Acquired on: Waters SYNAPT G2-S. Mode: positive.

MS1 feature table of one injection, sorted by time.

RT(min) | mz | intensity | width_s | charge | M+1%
23.67 | 201.884 | 2.1e2 | 2 | - | -
23.68 | 100.956 | 2.8e2 | 3 | - | -
23.68 | 136.061 | 4.2e2 | 2 | - | -
23.68 | 114.971 | 2.6e2 | 4 | - | -
23.69 | 303.876 | 2.7e2 | 1 | - | -
23.69 | 127.976 | 2.6e2 | 1 | - | -
23.69 | 279.092 | 2.7e2 | 5 | - | -
23.69 | 127.979 | 2.7e2 | 4 | - | -
23.70 | 115.957 | 2.8e2 | 1 | - | -
23.71 | 194.115 | 2.5e2 | 2 | - | -
23.71 | 230.888 | 4.4e2 | 4 | - | -
23.71 | 94.965 | 3.9e2 | 2 | - | -
23.71 | 392.810 | 4.1e2 | 4 | - | -
23.71 | 347.813 | 2.9e2 | 3 | - | -
23.72 | 171.148 | 3.6e2 | 3 | - | -
23.72 | 103.955 | 2.8e2 | 2 | - | -
23.72 | 226.908 | 2.3e2 | 1 | - | -
23.72 | 182.960 | 2.2e2 | 4 | - | -
23.73 | 392.809 | 3.5e2 | 8 | - | -
23.73 | 247.890 | 2.5e2 | 8 | - | -
23.73 | 241.880 | 2.4e2 | 2 | - | -
23.73 | 408.782 | 2.4e2 | 3 | - | -
23.73 | 252.824 | 2.2e2 | 1 | - | -
23.73 | 172.975 | 4.1e2 | 6 | - | -
23.73 | 246.859 | 3.7e2 | 1 | - | -
23.74 | 132.002 | 2.6e2 | 1 | - | -
23.74 | 411.017 | 3.3e2 | 3 | - | -
23.74 | 267.854 | 2.3e2 | 3 | - | -
23.74 | 195.911 | 2.1e2 | 2 | - | -
23.74 | 155.973 | 2.1e2 | 3 | - | -
23.74 | 97.961 | 3.2e2 | 2 | - | -
23.75 | 428.466 | 3.2e2 | 1 | - | -
23.75 | 277.880 | 2.8e2 | 1 | - | -
23.75 | 453.778 | 2.4e2 | 2 | - | -
23.75 | 239.858 | 3.4e2 | 2 | - | -
23.75 | 437.971 | 2.9e2 | 2 | - | -
23.75 | 252.826 | 2.1e2 | 6 | - | -
23.75 | 185.881 | 2.1e2 | 4 | - | -
23.76 | 382.781 | 2.3e2 | 1 | - | -
23.76 | 105.963 | 2.2e2 | 2 | - | -
23.78 | 142.965 | 4.6e2 | 9 | - | -
23.78 | 218.865 | 3.8e2 | 4 | - | -
23.78 | 265.859 | 3.0e2 | 4 | - | -
23.78 | 181.931 | 2.2e2 | 2 | - | -
23.78 | 230.887 | 3.4e2 | 4 | - | -
23.79 | 411.012 | 2.8e2 | 5 | - | -
23.79 | 438.471 | 2.2e2 | 4 | - | -
23.79 | 319.950 | 2.9e2 | 3 | - | -
23.79 | 217.858 | 2.4e2 | 3 | - | -
23.79 | 275.888 | 2.1e2 | 4 | - | -
23.79 | 275.884 | 2.9e2 | 3 | - | -
23.82 | 214.915 | 2.9e2 | 5 | - | -
23.82 | 133.926 | 3.8e2 | 6 | - | -
23.82 | 411.018 | 3.0e2 | 3 | - | -
23.84 | 319.951 | 2.5e2 | 1 | - | -
23.84 | 133.927 | 2.7e2 | 1 | - | -
23.86 | 127.978 | 2.4e2 | 7 | - | -
23.86 | 293.847 | 2.3e2 | 1 | - | -
23.87 | 319.951 | 2.7e2 | 1 | - | -
23.88 | 97.991 | 2.4e2 | 1 | - | -
23.89 | 142.965 | 4.4e2 | 3 | - | -
23.89 | 258.883 | 3.0e2 | 1 | - | -
23.90 | 392.809 | 3.3e2 | 3 | - | -
23.90 | 131.950 | 3.0e2 | 2 | - | -
23.90 | 293.851 | 3.0e2 | 1 | - | -
23.90 | 411.013 | 2.2e2 | 2 | 2 | 60
23.91 | 239.859 | 2.5e2 | 1 | - | -
23.91 | 103.954 | 2.1e2 | 1 | - | -
23.91 | 437.474 | 4.3e2 | 1 | - | -
23.91 | 411.017 | 2.6e2 | 2 | 2 | 52
23.92 | 214.914 | 3.5e2 | 1 | - | -
23.92 | 102.012 | 3.4e2 | 4 | - | -
23.92 | 261.908 | 2.2e2 | 1 | - | -
23.93 | 115.957 | 3.1e2 | 4 | - | -
23.93 | 103.956 | 2.7e2 | 1 | - | -
23.93 | 144.981 | 2.6e2 | 1 | - | -
23.93 | 428.466 | 2.2e2 | 1 | - | -
23.95 | 199.179 | 2.4e2 | 1 | - | -
23.95 | 246.860 | 2.9e2 | 3 | - | -
23.96 | 411.012 | 2.4e2 | 1 | - | -
23.96 | 172.976 | 4.5e2 | 1 | - | -
23.97 | 133.926 | 3.0e2 | 2 | - | -
23.98 | 319.949 | 2.4e2 | 3 | - | -
23.98 | 230.887 | 3.4e2 | 2 | - | -
23.99 | 72.937 | 4.3e2 | 2 | - | -
23.99 | 133.927 | 3.7e2 | 1 | - | -
23.99 | 262.853 | 3.4e2 | 4 | - | -
23.99 | 220.860 | 2.2e2 | 4 | - | -
23.99 | 246.860 | 2.5e2 | 1 | - | -
23.99 | 127.977 | 2.3e2 | 1 | - | -
24.01 | 392.809 | 2.6e2 | 3 | - | -
24.01 | 144.980 | 2.6e2 | 4 | - | -
24.05 | 139.987 | 3.3e2 | 3 | - | -
24.05 | 103.955 | 2.3e2 | 2 | - | -
24.06 | 194.115 | 2.2e2 | 5 | - | -
24.08 | 279.090 | 4.2e2 | 7 | - | -
24.09 | 98.961 | 4.4e2 | 1 | - | -
24.09 | 104.008 | 4.0e2 | 1 | - | -
24.10 | 199.179 | 2.4e2 | 1 | - | -
24.10 | 72.937 | 3.0e2 | 1 | - | -
24.10 | 94.965 | 2.2e2 | 3 | - | -
24.10 | 172.975 | 2.4e2 | 3 | - | -
24.12 | 437.470 | 4.1e2 | 2 | - | -
24.12 | 214.917 | 3.2e2 | 1 | - | -
24.12 | 171.150 | 2.2e2 | 2 | - | -
24.12 | 114.971 | 2.2e2 | 1 | - | -
24.12 | 218.865 | 2.7e2 | 2 | - | -
24.13 | 230.887 | 3.2e2 | 2 | - | -
24.13 | 437.972 | 3.3e2 | 1 | - | -
24.13 | 171.147 | 2.8e2 | 2 | - | -
24.14 | 139.987 | 2.8e2 | 6 | - | -
24.15 | 133.927 | 3.1e2 | 7 | - | -
24.15 | 132.003 | 2.4e2 | 1 | - | -
24.16 | 411.014 | 3.2e2 | 1 | 2 | 27
24.16 | 437.975 | 2.5e2 | 2 | - | -
24.16 | 114.970 | 2.4e2 | 1 | - | -
24.17 | 142.965 | 3.4e2 | 1 | - | -
24.18 | 144.981 | 2.5e2 | 1 | - | -
24.18 | 102.012 | 2.4e2 | 6 | - | -
24.18 | 106.004 | 2.2e2 | 2 | - | -
24.19 | 131.949 | 2.3e2 | 7 | - | -
24.19 | 94.965 | 2.3e2 | 1 | - | -
24.19 | 214.915 | 2.2e2 | 1 | - | -
24.22 | 247.891 | 2.3e2 | 2 | - | -
24.22 | 258.884 | 2.1e2 | 2 | - | -
24.22 | 303.880 | 2.3e2 | 4 | - | -
24.23 | 246.859 | 3.0e2 | 4 | - | -
24.23 | 115.957 | 2.7e2 | 1 | - | -
24.23 | 133.928 | 2.6e2 | 3 | - | -
24.23 | 185.882 | 2.2e2 | 3 | - | -
24.26 | 98.960 | 3.2e2 | 2 | - | -
24.27 | 125.985 | 2.3e2 | 5 | - | -
24.27 | 437.471 | 2.8e2 | 2 | - | -
24.28 | 114.971 | 2.1e2 | 6 | - | -
24.28 | 258.883 | 2.4e2 | 3 | - | -
24.29 | 158.960 | 2.8e2 | 2 | - | -
24.29 | 214.916 | 2.8e2 | 3 | - | -
24.29 | 100.956 | 2.4e2 | 1 | - | -
24.30 | 230.887 | 3.5e2 | 3 | - | -
24.30 | 275.886 | 2.6e2 | 2 | - | -
24.31 | 139.987 | 2.7e2 | 2 | - | -
24.32 | 125.985 | 4.2e2 | 2 | - | -
24.32 | 237.862 | 2.8e2 | 3 | - | -
24.33 | 115.957 | 3.2e2 | 1 | - | -
24.33 | 437.472 | 2.4e2 | 2 | - | -
24.33 | 262.856 | 3.8e2 | 1 | - | -
24.33 | 195.911 | 2.9e2 | 3 | - | -
24.34 | 139.986 | 2.9e2 | 1 | - | -
24.34 | 114.971 | 2.8e2 | 1 | - | -
24.36 | 158.958 | 2.7e2 | 1 | - | -
24.36 | 133.927 | 3.3e2 | 4 | - | -
24.37 | 136.060 | 2.4e2 | 2 | - | -
24.38 | 126.970 | 3.2e2 | 1 | - | -
24.38 | 104.008 | 3.0e2 | 3 | - | -
24.39 | 171.147 | 2.8e2 | 2 | - | -
24.39 | 158.961 | 3.0e2 | 2 | - | -
24.39 | 172.976 | 2.3e2 | 2 | - | -
24.40 | 112.955 | 2.6e2 | 3 | - | -
24.41 | 190.932 | 2.6e2 | 1 | - | -
24.41 | 230.887 | 2.4e2 | 2 | - | -
24.41 | 98.961 | 2.8e2 | 5 | - | -
24.41 | 411.013 | 2.7e2 | 2 | - | -
24.42 | 102.012 | 2.4e2 | 2 | - | -
24.43 | 117.933 | 4.1e2 | 1 | - | -
24.43 | 130.966 | 3.6e2 | 1 | - | -
24.44 | 195.910 | 3.2e2 | 3 | - | -
24.44 | 115.957 | 3.1e2 | 5 | - | -
24.44 | 293.852 | 2.3e2 | 1 | - | -
24.45 | 72.937 | 2.6e2 | 3 | - | -
24.45 | 133.928 | 2.5e2 | 3 | - | -
24.49 | 117.934 | 3.6e2 | 4 | - | -
24.49 | 130.965 | 2.3e2 | 7 | - | -
24.49 | 319.952 | 3.0e2 | 3 | - | -
24.49 | 112.955 | 2.4e2 | 3 | - | -
24.49 | 103.954 | 2.3e2 | 2 | - | -
24.50 | 214.915 | 2.6e2 | 4 | - | -
24.50 | 411.017 | 2.5e2 | 4 | - | -
24.51 | 145.929 | 2.2e2 | 2 | - | -
24.51 | 258.881 | 2.5e2 | 1 | - | -
24.51 | 279.090 | 4.5e2 | 3 | - | -
24.51 | 171.147 | 2.9e2 | 1 | - | -
24.53 | 319.950 | 2.8e2 | 3 | - | -
24.55 | 131.949 | 2.1e2 | 1 | - | -
24.55 | 126.970 | 2.6e2 | 1 | - | -
24.56 | 133.928 | 2.4e2 | 1 | - | -
24.57 | 246.859 | 2.2e2 | 3 | - | -
24.57 | 139.986 | 2.8e2 | 1 | - | -
24.57 | 136.061 | 2.2e2 | 1 | - | -
24.57 | 262.856 | 2.2e2 | 4 | - | -
24.58 | 411.016 | 2.7e2 | 1 | - | -
24.58 | 98.961 | 3.4e2 | 3 | - | -
24.59 | 104.008 | 4.4e2 | 1 | - | -
24.60 | 171.146 | 2.5e2 | 4 | - | -
24.60 | 133.927 | 2.6e2 | 1 | - | -
24.61 | 139.987 | 2.2e2 | 2 | - | -
24.62 | 98.961 | 2.2e2 | 1 | - | -
24.62 | 411.017 | 2.8e2 | 1 | - | -
24.63 | 172.976 | 2.6e2 | 1 | - | -
24.63 | 126.970 | 2.6e2 | 2 | - | -
24.63 | 171.148 | 2.7e2 | 3 | - | -
